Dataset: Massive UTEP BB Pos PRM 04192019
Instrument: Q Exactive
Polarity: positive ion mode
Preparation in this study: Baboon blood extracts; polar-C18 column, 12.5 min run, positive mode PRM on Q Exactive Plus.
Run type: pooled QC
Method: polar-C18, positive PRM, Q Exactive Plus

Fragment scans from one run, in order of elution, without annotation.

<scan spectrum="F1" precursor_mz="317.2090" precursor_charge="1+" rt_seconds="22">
<mz_values>72.9379 84.9600 113.9638 174.9001 208.8835 237.2384 244.8846 248.9003 266.8714 276.8550 281.8600 283.8754 289.2457 293.8603 294.8623 299.8711</mz_values>
<intensity_values>10 16 11 11 8 6 8 14 25 7 58 32 7 100 13 11</intensity_values>
</scan>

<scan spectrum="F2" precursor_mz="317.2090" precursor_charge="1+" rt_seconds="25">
<mz_values>72.9380 84.9603 174.9002 220.9057 221.9148 234.1533 248.9008 250.9074 265.8672 266.8725 266.9122 281.8600 283.8765 293.8613 294.8676 299.8699</mz_values>
<intensity_values>5 29 9 6 5 6 7 6 6 10 6 56 12 100 7 9</intensity_values>
</scan>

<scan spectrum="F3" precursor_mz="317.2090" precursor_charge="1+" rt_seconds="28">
<mz_values>72.9377 84.9602 192.9108 208.8837 216.8909 265.8652 266.8732 281.8599 283.8754 293.8612 293.8952 294.3455 294.8642 299.8708</mz_values>
<intensity_values>9 40 10 11 8 7 33 77 13 100 9 6 23 15</intensity_values>
</scan>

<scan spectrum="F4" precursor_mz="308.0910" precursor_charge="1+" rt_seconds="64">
<mz_values>57.9357 62.0546 70.0135 70.0175 71.9997 81.0697 84.9605 99.9874 101.0727 174.1152 224.1410 249.1547 266.8698</mz_values>
<intensity_values>45 31 100 79 32 30 56 36 43 32 32 35 36</intensity_values>
</scan>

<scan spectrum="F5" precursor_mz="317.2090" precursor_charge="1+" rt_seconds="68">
<mz_values>84.9602 89.0715 136.0283 206.1493 248.8996 265.8650 266.8734 281.8604 283.8765 284.8828 293.8605 294.8680</mz_values>
<intensity_values>14 6 6 7 8 12 16 73 27 9 100 24</intensity_values>
</scan>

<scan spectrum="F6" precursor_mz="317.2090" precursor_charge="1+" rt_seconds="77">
<mz_values>55.9354 56.9903 72.9378 84.9602 244.8877 248.9006 266.8729 281.8606 282.8633 283.8754 293.8612 293.8948 294.8653 311.8662</mz_values>
<intensity_values>6 6 10 14 8 10 27 62 8 6 100 10 14 7</intensity_values>
</scan>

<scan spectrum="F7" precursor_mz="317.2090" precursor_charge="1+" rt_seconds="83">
<mz_values>54.0093 84.9602 145.8803 227.0756 248.8995 250.8795 263.8491 265.8660 266.8717 281.8606 283.8754 293.8610 293.8963 294.8670 299.8718</mz_values>
<intensity_values>5 28 7 6 9 7 7 7 8 72 30 100 11 8 10</intensity_values>
</scan>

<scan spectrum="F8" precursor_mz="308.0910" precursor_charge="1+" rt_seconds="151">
<mz_values>66.0725 70.0139 70.0177 76.9310 78.9993 84.9603</mz_values>
<intensity_values>21 100 45 23 22 45</intensity_values>
</scan>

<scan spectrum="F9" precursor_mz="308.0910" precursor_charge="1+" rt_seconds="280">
<mz_values>70.0144 70.0183 247.7446 296.8422 301.7052</mz_values>
<intensity_values>100 41 24 22 21</intensity_values>
</scan>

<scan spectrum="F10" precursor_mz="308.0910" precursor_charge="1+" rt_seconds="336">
<mz_values>57.0705 70.0132 70.0171 174.9007 188.0062 202.8953 220.9058 257.8762</mz_values>
<intensity_values>51 84 100 78 41 76 100 49</intensity_values>
</scan>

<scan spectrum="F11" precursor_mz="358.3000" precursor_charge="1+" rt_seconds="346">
<mz_values>110.9105 115.9643 165.1457 331.6522 342.1964 343.2041</mz_values>
<intensity_values>6 7 5 6 100 26</intensity_values>
</scan>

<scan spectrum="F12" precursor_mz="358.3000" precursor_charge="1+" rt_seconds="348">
<mz_values>115.9644 117.9596 213.1605 237.1393 289.2733 342.1963 343.2032</mz_values>
<intensity_values>8 12 7 9 7 100 15</intensity_values>
</scan>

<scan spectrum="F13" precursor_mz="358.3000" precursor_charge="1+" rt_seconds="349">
<mz_values>58.0546 74.9379 84.9602 342.1971</mz_values>
<intensity_values>9 9 14 100</intensity_values>
</scan>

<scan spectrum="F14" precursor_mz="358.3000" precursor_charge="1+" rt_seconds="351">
<mz_values>54.0049 54.0261 115.9646 117.9593 153.8804 284.9411 342.1975 343.2032</mz_values>
<intensity_values>12 12 21 15 14 14 100 41</intensity_values>
</scan>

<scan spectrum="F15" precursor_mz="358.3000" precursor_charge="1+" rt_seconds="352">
<mz_values>76.9338 81.0707 115.9637 117.9593 117.9856 262.8519 302.0378 342.1981 343.2042 353.9933</mz_values>
<intensity_values>14 16 14 29 15 15 16 100 15 15</intensity_values>
</scan>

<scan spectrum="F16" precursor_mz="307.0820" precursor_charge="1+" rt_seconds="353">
<mz_values>57.9357 63.0830 68.8926 70.0592 70.0629 72.0906 84.9602 90.9773 95.0857 97.8719 113.8694 182.8890 197.8745 199.8915 221.0107 230.8747 242.8735 253.8657 255.8816 260.8838 278.8973 283.8759</mz_values>
<intensity_values>97 8 8 16 13 8 12 9 12 9 9 21 18 35 8 9 11 11 100 15 40 56</intensity_values>
</scan>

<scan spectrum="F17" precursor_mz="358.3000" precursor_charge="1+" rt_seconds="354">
<mz_values>69.0284 95.0858 115.9645 116.9628 117.9599 184.0745 193.2303 321.2818 342.1956 343.2023</mz_values>
<intensity_values>11 16 25 12 28 14 11 13 100 19</intensity_values>
</scan>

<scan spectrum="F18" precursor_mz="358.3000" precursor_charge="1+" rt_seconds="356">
<mz_values>50.9550 117.9598 210.1102 279.2911 342.1963 343.2057</mz_values>
<intensity_values>20 33 21 25 100 33</intensity_values>
</scan>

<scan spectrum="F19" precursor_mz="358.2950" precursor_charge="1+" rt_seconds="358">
<mz_values>73.0168 115.9641 117.9597 184.0731 342.1961</mz_values>
<intensity_values>19 53 28 37 100</intensity_values>
</scan>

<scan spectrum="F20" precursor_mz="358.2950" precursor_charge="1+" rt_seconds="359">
<mz_values>76.9340 81.0710 94.9838 115.9643 117.9597 184.0735 209.0084 220.8648 267.8188 342.1959</mz_values>
<intensity_values>35 30 27 43 44 33 27 29 27 100</intensity_values>
</scan>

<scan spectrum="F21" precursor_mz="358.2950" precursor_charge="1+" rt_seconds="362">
<mz_values>102.9926 115.9644 117.9598 184.0730 335.8208 342.1963</mz_values>
<intensity_values>29 100 44 51 26 97</intensity_values>
</scan>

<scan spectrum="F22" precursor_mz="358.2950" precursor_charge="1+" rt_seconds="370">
<mz_values>63.0961 85.1061 115.9645 117.9599 173.9146 184.0741 333.0836 342.1978 343.2019</mz_values>
<intensity_values>21 21 52 92 22 35 26 100 27</intensity_values>
</scan>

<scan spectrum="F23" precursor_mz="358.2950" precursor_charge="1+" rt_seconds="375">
<mz_values>55.0763 115.9643 117.9600 184.0747 264.2684 342.1962</mz_values>
<intensity_values>28 100 40 39 27 96</intensity_values>
</scan>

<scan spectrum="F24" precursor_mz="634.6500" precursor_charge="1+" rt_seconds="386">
<mz_values>66.0261 75.9943 86.0970 97.8856 125.0002 184.0734 231.0009 289.2307 428.8384 578.5032</mz_values>
<intensity_values>6 6 52 6 25 100 7 6 6 7</intensity_values>
</scan>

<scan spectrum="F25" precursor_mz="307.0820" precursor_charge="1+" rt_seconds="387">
<mz_values>57.0710 57.9356 70.0590 70.0630 84.9602 113.1103 113.8698 162.8335 169.8814 182.8890 184.2108 199.8916 207.9709 255.8812 260.8845 278.8977 283.8763</mz_values>
<intensity_values>11 81 17 16 12 7 11 8 9 31 8 35 9 100 15 31 47</intensity_values>
</scan>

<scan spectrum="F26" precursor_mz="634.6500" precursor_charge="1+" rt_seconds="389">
<mz_values>86.0969 98.9847 99.9455 124.9999 148.9062 184.0733 383.9484 460.0879 465.9134 533.2766</mz_values>
<intensity_values>29 4 4 23 4 100 4 5 6 4</intensity_values>
</scan>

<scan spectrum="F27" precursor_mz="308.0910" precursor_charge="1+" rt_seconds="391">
<mz_values>56.9655 59.9309 69.8898 70.0144 192.9113 220.8843 220.9059 225.9129 257.8774</mz_values>
<intensity_values>21 28 18 48 32 32 100 24 40</intensity_values>
</scan>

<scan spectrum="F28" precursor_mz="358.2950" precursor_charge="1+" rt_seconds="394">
<mz_values>76.9336 115.9643 117.9597 184.0731 342.1993</mz_values>
<intensity_values>30 100 55 93 28</intensity_values>
</scan>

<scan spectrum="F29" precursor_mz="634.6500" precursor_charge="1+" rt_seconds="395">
<mz_values>86.0969 108.9526 109.0023 125.0001 184.0735 318.1301 345.7602</mz_values>
<intensity_values>36 4 4 20 100 4 5</intensity_values>
</scan>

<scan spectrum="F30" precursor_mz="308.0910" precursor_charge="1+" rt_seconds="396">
<mz_values>69.0707 70.0140 70.0171 117.0279 174.9001 190.8113 220.9064</mz_values>
<intensity_values>21 26 72 21 49 24 100</intensity_values>
</scan>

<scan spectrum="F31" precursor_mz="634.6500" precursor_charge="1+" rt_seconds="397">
<mz_values>71.0734 86.0969 104.1076 107.0613 125.0001 184.0736 246.9323 257.2736 262.2461 312.0924 386.9423</mz_values>
<intensity_values>5 36 5 4 30 100 5 5 4 5 5</intensity_values>
</scan>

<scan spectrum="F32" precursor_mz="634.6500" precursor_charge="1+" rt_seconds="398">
<mz_values>60.0815 71.0736 80.0198 83.0859 86.0968 98.9846 104.1071 124.9999 184.0735 231.7727 334.0139</mz_values>
<intensity_values>5 4 4 3 44 4 4 24 100 4 3</intensity_values>
</scan>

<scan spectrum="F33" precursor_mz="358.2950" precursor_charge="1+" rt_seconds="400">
<mz_values>76.9336 86.0966 95.0854 115.9642 117.9597 125.0005 184.0730 217.9529 245.2884 313.9294 342.1957</mz_values>
<intensity_values>28 32 22 77 100 22 84 23 20 26 46</intensity_values>
</scan>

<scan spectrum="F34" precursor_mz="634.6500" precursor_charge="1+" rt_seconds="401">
<mz_values>60.0815 86.0969 95.0965 104.1077 124.9998 158.9640 184.0736 536.0615 624.0187</mz_values>
<intensity_values>5 32 3 4 21 3 100 4 4</intensity_values>
</scan>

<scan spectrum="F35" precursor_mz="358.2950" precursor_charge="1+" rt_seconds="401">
<mz_values>50.9010 74.9381 76.9339 86.0970 115.9644 117.9600 124.9999 184.0734 342.1962 356.3641</mz_values>
<intensity_values>14 17 20 21 71 82 18 100 70 20</intensity_values>
</scan>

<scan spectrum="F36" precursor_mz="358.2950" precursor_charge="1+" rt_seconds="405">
<mz_values>74.9382 86.0971 101.0673 111.9193 115.9644 117.9599 125.0002 167.8645 184.0741 185.0774 264.2688 265.2733 342.1960</mz_values>
<intensity_values>19 58 12 13 96 79 17 15 100 15 22 24 28</intensity_values>
</scan>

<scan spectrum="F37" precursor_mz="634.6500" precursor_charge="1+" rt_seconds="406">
<mz_values>71.0303 85.0235 86.0970 117.0682 125.0001 146.9117 155.1343 184.0734 322.7511 325.6906 331.3317 377.9265 451.8853 484.0105</mz_values>
<intensity_values>3 3 42 4 29 3 4 100 3 3 3 4 4 4</intensity_values>
</scan>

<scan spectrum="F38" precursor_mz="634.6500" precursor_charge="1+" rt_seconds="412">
<mz_values>86.0969 98.9845 104.1074 124.9997 146.9267 184.0735 205.8151 265.8066 275.1635 299.9225 407.2145 582.0738</mz_values>
<intensity_values>41 4 4 24 3 100 3 3 3 3 5 4</intensity_values>
</scan>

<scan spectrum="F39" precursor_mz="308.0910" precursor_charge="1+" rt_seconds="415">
<mz_values>55.0551 70.0171 192.9115 220.9065 243.9230 286.2039</mz_values>
<intensity_values>30 100 29 77 21 19</intensity_values>
</scan>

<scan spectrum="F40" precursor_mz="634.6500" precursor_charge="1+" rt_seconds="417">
<mz_values>60.0815 71.0735 86.0970 98.9854 104.1074 125.0000 184.0734 185.0769 476.2538</mz_values>
<intensity_values>4 7 36 2 3 27 100 3 2</intensity_values>
</scan>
